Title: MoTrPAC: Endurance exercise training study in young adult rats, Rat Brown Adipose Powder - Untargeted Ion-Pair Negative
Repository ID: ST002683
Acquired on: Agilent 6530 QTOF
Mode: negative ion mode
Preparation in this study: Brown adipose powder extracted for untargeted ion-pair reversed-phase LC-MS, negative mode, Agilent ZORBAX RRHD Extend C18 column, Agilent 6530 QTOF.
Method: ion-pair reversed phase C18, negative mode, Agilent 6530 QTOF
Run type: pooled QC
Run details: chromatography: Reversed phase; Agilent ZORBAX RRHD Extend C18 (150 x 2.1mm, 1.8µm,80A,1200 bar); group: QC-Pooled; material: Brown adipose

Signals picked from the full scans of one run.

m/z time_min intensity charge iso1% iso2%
605.277 2.38 2.5e3 - - -
747.414 2.38 2.5e3 - - -
386.154 2.38 2.4e3 - - -
79.958 2.38 2.4e3 - - -
777.320 2.38 2.3e3 - - -
735.259 2.38 2.3e3 - - -
457.229 2.38 2.2e3 - - -
824.400 2.38 2.2e3 - - -
836.438 2.38 2.2e3 - - -
913.530 2.38 2.2e3 - - -
611.304 2.38 2.2e3 - - -
842.371 2.38 2.2e3 - - -
309.063 2.38 2.1e3 - - -
596.136 2.38 2.1e3 - - -
720.266 2.38 2.1e3 - - -
753.432 2.38 2.0e3 - - -
599.149 2.38 2.0e3 - - -
771.403 2.38 2.0e3 - - -
360.153 2.38 2.0e3 - - -
676.341 2.38 1.9e3 - - -
364.166 2.38 1.9e3 - - -
589.320 2.39 1.0e4 1 25 -
607.291 2.39 6.5e3 - - -
288.181 2.39 6.4e3 - - -
430.223 2.39 6.0e3 - - -
441.260 2.39 5.5e3 - - -
530.285 2.39 5.2e3 - - -
389.163 2.39 5.0e3 - - -
110.025 2.39 4.7e3 - - -
567.191 2.39 4.7e3 - - -
294.201 2.39 4.4e3 - - -
742.396 2.39 4.3e3 - - -
277.084 2.39 4.2e3 - - -
466.256 2.39 3.7e3 - - -
624.243 2.39 3.7e3 - - -
377.207 2.39 3.6e3 - - -
454.301 2.39 3.4e3 - - -
270.005 2.39 3.3e3 - - -
458.234 2.39 3.2e3 - - -
179.056 2.39 3.0e3 - - -
919.466 2.39 3.0e3 - - -
848.391 2.39 3.0e3 - - -
618.329 2.39 3.0e3 - - -
830.419 2.39 2.8e3 - - -
765.379 2.39 2.7e3 - - -
708.313 2.39 2.6e3 - - -
765.275 2.39 2.5e3 - - -
135.105 2.39 2.5e3 - - -
451.208 2.39 2.4e3 - - -
925.486 2.39 2.4e3 - - -
768.389 2.39 2.3e3 - - -
589.258 2.39 2.3e3 - - -
726.286 2.39 2.2e3 - - -
759.351 2.39 2.2e3 - - -
778.427 2.39 2.2e3 - - -
541.230 2.39 2.1e3 - - -
895.472 2.39 2.1e3 - - -
558.161 2.39 2.1e3 - - -
906.310 2.39 2.0e3 - - -
702.223 2.39 1.9e3 - - -
396.139 2.41 8.5e3 1 22 -
402.159 2.41 8.1e3 - - -
677.344 2.41 6.2e3 1 18 -
600.250 2.41 5.2e3 1 36 -
441.153 2.41 4.8e3 1 28 -
312.070 2.41 3.7e3 - - -
512.226 2.41 3.6e3 - - -
530.195 2.41 3.3e3 - - -
111.021 2.41 3.2e3 - - -
594.230 2.41 3.0e3 - - -
605.163 2.41 2.8e3 - - -
561.173 2.41 2.7e3 - - -
606.180 2.41 2.5e3 - - -
446.171 2.41 2.4e3 - - -
447.077 2.41 2.4e3 - - -
573.209 2.41 2.2e3 - - -
753.327 2.41 2.2e3 - - -
694.207 2.41 2.2e3 - - -
246.028 2.41 2.2e3 - - -
430.162 2.41 2.2e3 - - -
683.275 2.41 2.1e3 - - -
446.067 2.41 2.1e3 - - -
617.213 2.41 2.1e3 - - -
626.240 2.41 2.0e3 - - -
741.280 2.41 1.9e3 - - -
359.150 2.43 7.0e3 - - -
541.130 2.43 4.2e3 - - -
221.086 2.43 3.1e3 - - -
523.061 2.43 2.9e3 - - -
543.130 2.43 2.8e3 - - -
682.254 2.43 2.4e3 - - -
462.141 2.43 2.3e3 - - -
505.087 2.43 2.3e3 - - -
702.293 2.43 2.1e3 - - -
539.228 2.43 2.1e3 - - -
308.047 2.43 2.1e3 - - -
688.277 2.43 2.1e3 - - -
706.246 2.43 2.0e3 - - -
776.210 2.43 1.9e3 - - -
544.137 2.43 1.9e3 - - -
